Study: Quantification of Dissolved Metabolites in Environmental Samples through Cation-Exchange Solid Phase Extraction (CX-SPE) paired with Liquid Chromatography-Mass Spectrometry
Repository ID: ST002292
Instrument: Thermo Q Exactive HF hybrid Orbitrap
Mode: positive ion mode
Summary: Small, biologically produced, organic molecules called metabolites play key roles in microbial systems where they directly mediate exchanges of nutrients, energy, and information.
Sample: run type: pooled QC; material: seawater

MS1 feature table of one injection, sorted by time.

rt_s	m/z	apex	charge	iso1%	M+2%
367	354.336	1.5e4	-	-	-
368	222.113	2.6e4	-	-	-
368	120.056	2.2e4	-	-	-
368	127.050	2.1e4	-	-	-
368	220.169	2.0e4	-	-	-
368	385.197	1.9e4	-	-	-
368	155.082	1.7e4	-	-	-
368	466.991	1.6e4	-	-	-
368	119.086	1.6e4	-	-	-
368	722.510	4.2e4	-	-	-
368	406.204	3.6e4	-	-	-
368	663.453	2.7e4	-	-	-
368	372.961	2.5e4	-	-	-
368	209.129	2.5e4	-	-	-
368	680.995	2.4e4	-	-	-
368	464.993	2.3e4	-	-	-
368	279.159	2.0e4	-	-	-
368	286.201	1.5e4	-	-	-
368	214.180	1.5e4	-	-	-
369	91.042	2.4e4	-	-	-
369	314.179	2.3e4	-	-	-
369	158.097	2.1e4	-	-	-
370	226.108	2.8e4	-	-	-
370	113.060	1.8e4	-	-	-
370	261.160	1.8e4	-	-	-
370	170.129	1.7e4	-	-	-
370	344.299	1.6e4	-	-	-
371	86.097	1.8e4	-	-	-
371	89.060	1.6e4	-	-	-
372	245.194	1.8e4	-	-	-
372	95.050	1.6e4	-	-	-
373	82.946	2.2e4	-	-	-
373	167.154	1.5e4	-	-	-
373	421.173	1.4e4	-	-	-
375	503.124	7.7e4	-	-	-
375	358.162	2.5e4	-	-	-
375	121.076	2.3e4	-	-	-
375	163.087	1.8e4	-	-	-
375	283.165	1.8e4	-	-	-
375	371.327	1.6e4	-	-	-
376	392.192	1.5e4	-	-	-
378	237.076	1.5e4	-	-	-
379	213.160	1.8e4	-	-	-
380	165.139	2.1e4	-	-	-
380	78.956	1.9e4	-	-	-
380	358.234	1.9e4	-	-	-
380	256.264	1.5e4	-	-	-
381	258.243	1.8e4	-	-	-
381	141.113	1.7e4	-	-	-
382	109.102	2.4e4	-	-	-
382	286.202	1.6e4	-	-	-
383	167.118	1.9e4	-	-	-
384	251.223	2.1e4	-	-	-
384	149.060	1.5e4	-	-	-
385	195.027	5.2e4	-	-	-
385	444.168	1.6e4	-	-	-
385	164.136	1.5e4	-	-	-
385	380.174	6.8e4	-	-	-
385	225.033	5.3e4	-	-	-
385	108.081	2.0e4	-	-	-
385	349.994	1.8e4	-	-	-
385	255.207	1.7e4	-	-	-
385	370.186	1.6e4	-	-	-
385	208.097	1.4e4	-	-	-
386	505.120	3.2e4	-	-	-
386	475.143	2.0e4	-	-	-
386	345.181	1.8e4	-	-	-
386	86.097	1.4e4	-	-	-
387	261.121	2.8e4	-	-	-
387	335.159	2.0e4	-	-	-
387	312.041	1.7e4	-	-	-
388	318.301	2.2e4	-	-	-
388	152.107	1.6e4	-	-	-
389	164.107	1.8e4	-	-	-
389	297.192	1.7e4	-	-	-
389	61.068	1.6e4	-	-	-
390	128.118	1.0e5	-	-	-
390	168.113	9.9e4	-	-	-
390	100.087	9.8e4	-	-	-
390	145.097	9.8e4	-	-	-
390	167.093	9.6e4	-	-	-
390	175.098	9.4e4	-	-	-
390	116.082	9.1e4	-	-	-
390	139.087	8.7e4	-	-	-
390	202.109	8.6e4	-	-	-
390	89.072	8.5e4	-	-	-
390	108.056	8.5e4	-	-	-
390	142.098	8.1e4	-	-	-
390	138.066	7.9e4	-	-	-
390	177.114	7.4e4	-	-	-
390	189.114	7.3e4	-	-	-
390	117.066	7.1e4	-	-	-
390	207.124	6.7e4	-	-	-
390	153.077	6.5e4	-	-	-
390	152.118	5.7e4	-	-	-
390	178.098	5.7e4	-	-	-
390	180.113	5.7e4	-	-	-
390	100.051	5.6e4	-	-	-
390	140.118	5.5e4	-	-	-
390	164.082	5.1e4	-	-	-
390	195.088	5.0e4	-	-	-
390	216.124	4.7e4	-	-	-
390	130.134	4.7e4	-	-	-
390	141.102	4.4e4	-	-	-
390	180.109	4.3e4	-	-	-
390	162.103	4.2e4	-	-	-
390	153.102	4.0e4	-	-	-
390	155.082	3.9e4	-	-	-
390	170.129	3.9e4	-	-	-
390	117.103	3.5e4	-	-	-
390	121.076	3.0e4	-	-	-
390	154.134	2.9e4	-	-	-
390	194.129	2.7e4	-	-	-
390	114.055	2.4e4	-	-	-
390	381.110	2.1e4	-	-	-
390	67.030	2.0e4	-	-	-
390	245.150	1.9e4	-	-	-
390	244.118	1.8e4	-	-	-
391	142.123	2.5e4	-	-	-
391	216.095	2.1e4	-	-	-
391	294.134	2.1e4	-	-	-
391	410.375	2.0e4	-	-	-
391	392.192	1.8e4	-	-	-
392	141.114	2.5e4	-	-	-
392	94.053	1.7e4	-	-	-
392	422.203	1.5e4	-	-	-
393	550.709	3.7e4	-	-	-
393	181.033	2.2e4	-	-	-
393	406.189	1.8e4	-	-	-
393	352.047	1.7e4	-	-	-
393	523.232	1.4e4	-	-	-
394	136.051	8.1e4	-	-	-
394	447.159	5.3e4	-	-	-
394	368.601	2.5e4	-	-	-
394	151.033	2.2e4	-	-	-
394	475.143	2.1e4	-	-	-
394	275.104	1.7e4	-	-	-
395	461.139	3.7e4	-	-	-
395	185.165	1.9e4	-	-	-
395	165.139	1.6e4	-	-	-
396	149.060	2.0e4	-	-	-
396	110.080	1.9e4	-	-	-
397	339.621	9.3e4	2	33	-
397	210.074	4.8e4	-	-	-
397	142.080	3.9e4	-	-	-
397	474.145	3.9e4	-	-	-
397	445.667	3.6e4	-	-	-
397	504.124	2.4e4	-	-	-
397	138.969	1.9e4	-	-	-
398	656.254	5.5e4	-	-	-
398	406.057	2.0e4	-	-	-
398	216.067	1.7e4	-	-	-
398	191.129	1.7e4	-	-	-
398	103.956	1.6e4	-	-	-
400	394.190	3.6e4	-	-	-
400	258.243	2.2e4	-	-	-
400	167.082	2.0e4	-	-	-
400	680.995	1.8e4	-	-	-
400	663.454	1.7e4	-	-	-
400	189.020	1.7e4	-	-	-
400	121.040	1.5e4	-	-	-
400	157.134	1.4e4	-	-	-
401	188.092	9.9e4	-	-	-
401	153.066	2.2e4	-	-	-
401	163.087	2.0e4	-	-	-
401	224.092	1.8e4	-	-	-
401	212.165	1.8e4	-	-	-
401	213.160	1.7e4	-	-	-
401	193.159	1.6e4	-	-	-
402	208.097	1.6e4	-	-	-
403	98.061	1.7e4	-	-	-
403	251.985	1.6e4	-	-	-
404	126.055	2.3e4	-	-	-
404	151.033	2.0e4	-	-	-
404	82.049	1.7e4	-	-	-
404	119.090	1.7e4	-	-	-
405	140.107	1.8e4	-	-	-
405	217.107	1.6e4	-	-	-
405	515.027	1.5e4	-	-	-
405	669.158	3.0e4	-	-	-
405	113.060	1.9e4	-	-	-
405	579.278	1.8e4	-	-	-
405	181.109	1.7e4	-	-	-
405	225.123	1.7e4	-	-	-
405	312.144	1.7e4	-	-	-
407	506.206	3.4e4	-	-	-
407	556.661	3.2e4	-	-	-
407	458.072	2.3e4	-	-	-
407	540.535	2.0e4	-	-	-
407	240.142	2.0e4	-	-	-
407	218.211	1.7e4	-	-	-
407	290.072	1.6e4	-	-	-
407	438.179	4.1e4	-	-	-
407	568.565	2.7e4	-	-	-
407	562.613	2.7e4	-	-	-
407	675.106	2.0e4	-	-	-
407	255.207	1.9e4	-	-	-
407	208.181	1.8e4	-	-	-
407	135.067	1.7e4	-	-	-
408	680.060	3.4e4	-	-	-
408	261.955	2.4e4	-	-	-
408	149.014	2.0e4	-	-	-
408	141.102	1.6e4	-	-	-
409	257.151	8.6e4	-	-	-
409	468.972	3.0e4	-	-	-
409	138.043	2.6e4	-	-	-
409	415.132	2.5e4	-	-	-
409	183.102	2.1e4	-	-	-
409	512.504	1.8e4	-	-	-
409	167.154	1.7e4	-	-	-
410	668.157	8.5e4	-	-	-
410	424.186	8.4e4	-	-	-
410	126.078	3.9e4	-	-	-
410	252.138	2.4e4	-	-	-
410	659.288	2.2e4	-	-	-
410	189.020	2.1e4	-	-	-
410	202.017	2.0e4	-	-	-
410	416.215	2.0e4	-	-	-
410	279.159	1.8e4	-	-	-
411	182.104	7.6e4	-	-	-
411	154.086	2.7e4	-	-	-
411	285.973	2.4e4	-	-	-
411	674.108	2.4e4	-	-	-
411	110.080	2.1e4	-	-	-
411	646.174	2.1e4	-	-	-
411	164.107	2.1e4	-	-	-
411	150.091	1.8e4	-	-	-
412	281.150	3.3e4	-	-	-
412	245.113	2.5e4	-	-	-
412	233.915	2.5e4	-	-	-
412	394.234	2.2e4	-	-	-
412	208.170	2.0e4	-	-	-
412	140.071	2.0e4	-	-	-
412	154.050	1.9e4	-	-	-
412	138.969	1.7e4	-	-	-
412	117.103	1.6e4	-	-	-
413	195.099	6.0e4	-	-	-
413	60.082	2.6e4	-	-	-
413	451.116	1.9e4	-	-	-
413	410.374	1.8e4	-	-	-
413	344.228	1.8e4	-	-	-
413	89.060	1.4e4	-	-	-
414	261.160	2.1e4	-	-	-
414	297.049	1.7e4	-	-	-
414	384.978	1.7e4	-	-	-
414	196.097	1.7e4	-	-	-
414	297.192	1.7e4	-	-	-
415	226.211	2.8e4	-	-	-
415	67.030	2.3e4	-	-	-
415	209.129	2.1e4	-	-	-
415	178.108	1.9e4	-	-	-
416	61.068	2.4e4	-	-	-
416	662.205	2.1e4	-	-	-
416	230.118	1.9e4	-	-	-
416	352.260	1.9e4	-	-	-
416	82.053	1.9e4	-	-	-
416	273.147	1.8e4	-	-	-
417	162.113	2.9e4	-	-	-
417	397.398	2.2e4	-	-	-
417	161.096	2.2e4	-	-	-
417	170.100	1.9e4	-	-	-
417	105.034	1.6e4	-	-	-
417	222.149	1.6e4	-	-	-
418	184.170	2.5e4	-	-	-
418	335.159	2.3e4	-	-	-
418	444.167	1.7e4	-	-	-
418	392.192	1.6e4	-	-	-
419	182.190	2.0e4	-	-	-
420	179.118	2.1e4	-	-	-
420	339.264	1.9e4	-	-	-
420	113.060	1.9e4	-	-	-
420	198.112	1.6e4	-	-	-
422	158.081	3.0e4	-	-	-
422	318.155	1.8e4	-	-	-
422	403.190	1.5e4	-	-	-
423	96.056	5.8e4	-	-	-
423	112.062	4.2e4	-	-	-
423	143.154	3.5e4	-	-	-
423	96.058	2.9e4	-	-	-
423	108.056	2.1e4	-	-	-
423	224.128	1.4e4	-	-	-
423	208.181	1.4e4	-	-	-
423	120.056	2.6e4	-	-	-
423	178.108	1.9e4	-	-	-
423	580.687	1.9e4	-	-	-
423	521.217	1.8e4	-	-	-
423	213.160	1.7e4	-	-	-
424	136.076	2.0e4	-	-	-
424	233.915	2.0e4	-	-	-
424	456.156	1.7e4	-	-	-
424	136.971	1.7e4	-	-	-
425	169.097	3.2e4	-	-	-
425	97.051	2.3e4	-	-	-
425	158.097	2.2e4	-	-	-
425	98.061	2.2e4	-	-	-
425	154.098	2.0e4	-	-	-
425	247.166	1.8e4	-	-	-
425	152.107	1.7e4	-	-	-
426	474.646	2.9e4	-	-	-
426	202.155	2.8e4	-	-	-
426	590.064	2.5e4	-	-	-
426	137.027	2.3e4	-	-	-
426	430.020	2.1e4	-	-	-
426	193.159	2.1e4	-	-	-
426	146.118	1.7e4	-	-	-
427	216.095	2.4e4	-	-	-
427	431.287	2.0e4	-	-	-
428	113.084	2.3e4	-	-	-
428	302.139	1.8e4	-	-	-
428	399.972	1.8e4	-	-	-
429	126.077	4.1e4	-	-	-
429	318.170	2.0e4	-	-	-
429	373.234	1.9e4	-	-	-
429	163.087	1.9e4	-	-	-
429	227.184	1.9e4	-	-	-
429	177.113	1.8e4	-	-	-
430	235.108	2.0e4	-	-	-
430	245.150	2.0e4	-	-	-
430	421.173	1.9e4	-	-	-
430	154.050	1.8e4	-	-	-
431	181.034	2.6e4	-	-	-
431	110.080	2.1e4	-	-	-
431	182.190	1.7e4	-	-	-
431	134.097	1.7e4	-	-	-
431	297.192	1.6e4	-	-	-
432	318.301	2.4e4	-	-	-
433	338.161	5.0e4	-	-	-
433	148.097	3.3e4	-	-	-
433	114.067	2.1e4	-	-	-
433	250.941	1.7e4	-	-	-
435	133.032	3.6e4	-	-	-
435	422.203	2.4e4	-	-	-
436	198.185	1.9e4	-	-	-
436	224.092	1.6e4	-	-	-
437	435.106	3.6e4	-	-	-
437	151.033	1.9e4	-	-	-
437	106.066	1.5e4	-	-	-
437	448.164	1.5e4	-	-	-
437	187.121	1.4e4	-	-	-
438	249.124	4.2e4	-	-	-
438	657.255	2.7e4	-	-	-
438	189.066	2.4e4	-	-	-
438	245.096	2.1e4	-	-	-
438	179.118	2.0e4	-	-	-
438	154.050	2.0e4	-	-	-
438	170.129	1.8e4	-	-	-
439	90.056	2.1e4	-	-	-
439	85.051	2.7e4	-	-	-
439	164.093	2.1e4	-	-	-
439	590.064	2.1e4	-	-	-
439	198.112	1.9e4	-	-	-
439	540.535	1.8e4	-	-	-
440	175.102	6.3e4	-	-	-
440	113.048	2.4e4	-	-	-
441	155.082	2.0e4	-	-	-
441	108.045	1.6e4	-	-	-
442	345.121	4.0e4	-	-	-
442	133.105	2.9e4	-	-	-
442	97.065	2.6e4	-	-	-
442	350.118	2.1e4	-	-	-
442	237.076	2.0e4	-	-	-
443	87.094	6.5e4	-	-	-
443	579.688	3.5e4	-	-	-
443	340.619	2.5e4	-	-	-
443	319.055	2.4e4	-	-	-
443	146.118	2.1e4	-	-	-
443	278.903	1.6e4	-	-	-
444	84.081	4.6e4	-	-	-
444	126.078	4.4e4	-	-	-
444	139.030	4.2e4	-	-	-
444	512.503	2.3e4	-	-	-
444	140.071	2.2e4	-	-	-
445	245.113	2.3e4	-	-	-
445	564.259	2.0e4	-	-	-
445	216.124	1.7e4	-	-	-
446	146.081	3.0e4	-	-	-
446	189.020	2.2e4	-	-	-
446	170.165	2.1e4	-	-	-
446	162.113	1.8e4	-	-	-
446	157.134	1.7e4	-	-	-
447	410.183	3.4e4	-	-	-
447	297.160	3.0e4	-	-	-
447	657.256	2.8e4	-	-	-
447	226.108	2.1e4	-	-	-
447	153.074	2.1e4	-	-	-
447	188.128	1.8e4	-	-	-
447	318.170	1.7e4	-	-	-
448	216.096	2.5e4	-	-	-
448	410.374	2.3e4	-	-	-
448	184.108	2.1e4	-	-	-
448	140.107	2.0e4	-	-	-
449	136.022	4.5e4	-	-	-
449	227.619	2.5e4	-	-	-
449	188.140	2.3e4	-	-	-
449	262.144	1.8e4	-	-	-
450	329.280	4.9e4	-	-	-
450	368.601	3.8e4	2	71	-
450	216.067	3.1e4	-	-	-
450	84.045	2.8e4	-	-	-
450	522.248	2.6e4	-	-	-
